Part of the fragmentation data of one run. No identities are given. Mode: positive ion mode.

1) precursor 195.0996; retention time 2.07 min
105.0309 ... 2666
131.0806 ... 1294
161.0849 ... 2783
166.0855 ... 1333
173.9908 ... 2274
177.0916 ... 1686
195.1035 ... 10000

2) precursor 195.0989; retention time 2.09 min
130.1012 ... 1853
140.0831 ... 1533
159.1130 ... 1981
168.0760 ... 1406
178.0485 ... 1373
179.1187 ... 1214
195.0974 ... 10000

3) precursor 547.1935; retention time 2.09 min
119.0783 ... 521
133.9726 ... 445
199.1047 ... 483
231.1176 ... 464
233.0812 ... 1087
235.0472 ... 400
237.1138 ... 464
329.0872 ... 458
337.0117 ... 897
337.1057 ... 10000
338.1080 ... 2607
339.0276 ... 375
340.1069 ... 394
545.1543 ... 426

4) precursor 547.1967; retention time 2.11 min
115.0369 ... 450
231.0900 ... 443
233.0154 ... 516
233.0766 ... 1379
250.0452 ... 472
308.9254 ... 457
336.9074 ... 435
337.1055 ... 10000
338.1006 ... 1770
388.1712 ... 472
435.1281 ... 524
487.1039 ... 516
489.0344 ... 501
543.9441 ... 457

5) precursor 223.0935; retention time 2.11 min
110.0894 ... 787
139.0664 ... 492
147.0025 ... 675
159.9525 ... 478
160.0935 ... 197
161.8651 ... 492
198.9483 ... 703
217.0748 ... 689
221.1582 ... 169
223.0938 ... 10000

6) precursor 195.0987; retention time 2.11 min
83.0483 ... 1765
135.0467 ... 1578
151.1155 ... 1300
160.0747 ... 1548
168.0396 ... 1486
178.1039 ... 433
179.0779 ... 1826
179.1230 ... 1919
192.1257 ... 1362
195.0990 ... 10000

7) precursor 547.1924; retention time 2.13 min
228.8477 ... 443
233.0668 ... 1344
234.0792 ... 603
235.0926 ... 651
236.1614 ... 409
247.9347 ... 499
261.0790 ... 589
336.9484 ... 450
337.0197 ... 596
337.1019 ... 10000
338.1084 ... 3845
339.0568 ... 527
345.0843 ... 527
384.0738 ... 416

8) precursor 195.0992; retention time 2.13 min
89.0590 ... 1031
105.0288 ... 1594
113.0626 ... 1125
170.9724 ... 562
176.0387 ... 906
195.0980 ... 10000

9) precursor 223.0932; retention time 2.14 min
121.1088 ... 1147
136.1164 ... 607
146.9430 ... 692
159.1196 ... 1028
161.0835 ... 1231
195.0723 ... 287
223.0929 ... 10000

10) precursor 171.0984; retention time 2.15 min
97.0545 ... 1332
98.1068 ... 1802
102.9633 ... 1332
125.0812 ... 1384
143.0998 ... 1279
149.9926 ... 1305
152.0731 ... 1332
162.0010 ... 548
171.1000 ... 10000

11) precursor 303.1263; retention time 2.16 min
95.0507 ... 554
137.0593 ... 10000
138.0521 ... 583
176.9999 ... 1006
187.0777 ... 569
213.0692 ... 656
233.0639 ... 962
235.0819 ... 802
241.0679 ... 1501
263.0829 ... 831
275.1058 ... 612
285.0429 ... 816
299.0816 ... 831
303.1252 ... 1181

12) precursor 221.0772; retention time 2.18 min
97.0330 ... 483
108.0827 ... 1353
185.0828 ... 483
185.1417 ... 1063
209.0776 ... 1545
221.0786 ... 10000

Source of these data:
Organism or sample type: Homo sapiens
Instrument: maXis
Material: skin swab
Treatment: decomposition of donor body outdoors
Method: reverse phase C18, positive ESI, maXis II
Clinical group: deceased
Extract: 80% methanol
Title: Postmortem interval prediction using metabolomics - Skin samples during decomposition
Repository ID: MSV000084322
